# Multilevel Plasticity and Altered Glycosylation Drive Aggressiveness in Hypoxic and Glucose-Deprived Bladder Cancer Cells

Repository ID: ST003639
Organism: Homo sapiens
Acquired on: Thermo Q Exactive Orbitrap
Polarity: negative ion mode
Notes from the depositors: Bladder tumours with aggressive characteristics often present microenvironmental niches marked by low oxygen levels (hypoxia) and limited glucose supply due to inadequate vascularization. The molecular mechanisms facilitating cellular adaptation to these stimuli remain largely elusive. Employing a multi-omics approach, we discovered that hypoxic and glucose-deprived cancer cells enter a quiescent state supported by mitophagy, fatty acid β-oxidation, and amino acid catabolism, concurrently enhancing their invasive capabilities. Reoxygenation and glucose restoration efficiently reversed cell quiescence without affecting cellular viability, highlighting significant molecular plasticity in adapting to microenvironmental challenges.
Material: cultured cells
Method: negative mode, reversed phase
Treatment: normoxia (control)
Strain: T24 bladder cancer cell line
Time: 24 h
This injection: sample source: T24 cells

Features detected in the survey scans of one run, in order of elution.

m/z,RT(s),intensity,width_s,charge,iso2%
115.920,1031,7.1e4,37,-,-
154.947,1031,6.6e4,22,-,-
324.880,1031,5.5e4,25,-,-
178.970,1032,2.1e5,26,-,-
289.855,1032,5.9e4,25,-,-
129.019,1032,4.9e4,8,-,-
178.966,1034,3.6e5,15,-,-
161.933,1034,6.3e4,22,-,-
358.811,1034,5.5e4,22,-,-
356.843,1035,6.4e4,19,-,-
152.903,1035,5.4e4,13,-,-
207.913,1036,7.4e4,15,-,-
185.878,1036,6.0e4,5,-,-
278.944,1039,6.3e4,7,-,-
92.919,1040,6.8e4,33,-,-
277.905,1040,6.1e4,7,-,-
336.894,1040,5.9e4,19,-,-
277.916,1040,5.3e4,12,-,-
456.789,1041,6.3e4,16,-,-
169.898,1041,5.7e4,13,-,-
150.947,1044,6.5e4,34,-,-
583.747,1044,6.1e4,24,-,-
247.886,1044,5.5e4,11,-,-
176.962,1045,9.2e4,26,-,-
207.923,1045,7.6e4,24,-,-
263.866,1047,6.4e4,19,-,-
316.827,1047,5.4e4,13,-,-
179.003,1048,1.0e5,15,-,-
307.891,1048,7.3e4,36,-,-
318.800,1048,5.4e4,26,-,-
150.989,1049,8.4e4,37,-,-
174.964,1049,6.2e4,42,-,-
242.917,1049,5.8e4,26,-,-
146.944,1049,5.6e4,26,-,-
583.747,1052,6.2e4,17,-,-
295.833,1053,6.7e4,28,-,-
482.813,1053,5.7e4,12,-,-
233.880,1053,5.4e4,21,-,-
134.047,1053,5.1e4,15,-,-
308.900,1055,6.0e4,24,-,-
176.979,1055,5.8e4,24,-,-
309.861,1056,7.4e4,81,-,-
269.833,1056,5.6e4,33,-,-
198.881,1059,5.8e4,30,-,-
145.050,1060,6.7e4,24,-,-
397.857,1060,6.2e4,36,-,-
92.919,1060,5.7e4,11,-,-
137.910,1061,5.1e4,9,-,-
436.818,1063,6.1e4,26,-,-
322.853,1063,5.5e4,12,-,-
207.941,1063,5.3e4,22,-,-
242.909,1064,5.8e4,32,-,-
208.961,1068,5.8e4,25,-,-
100.953,1073,5.8e4,36,-,-
142.875,1073,5.7e4,5,-,-
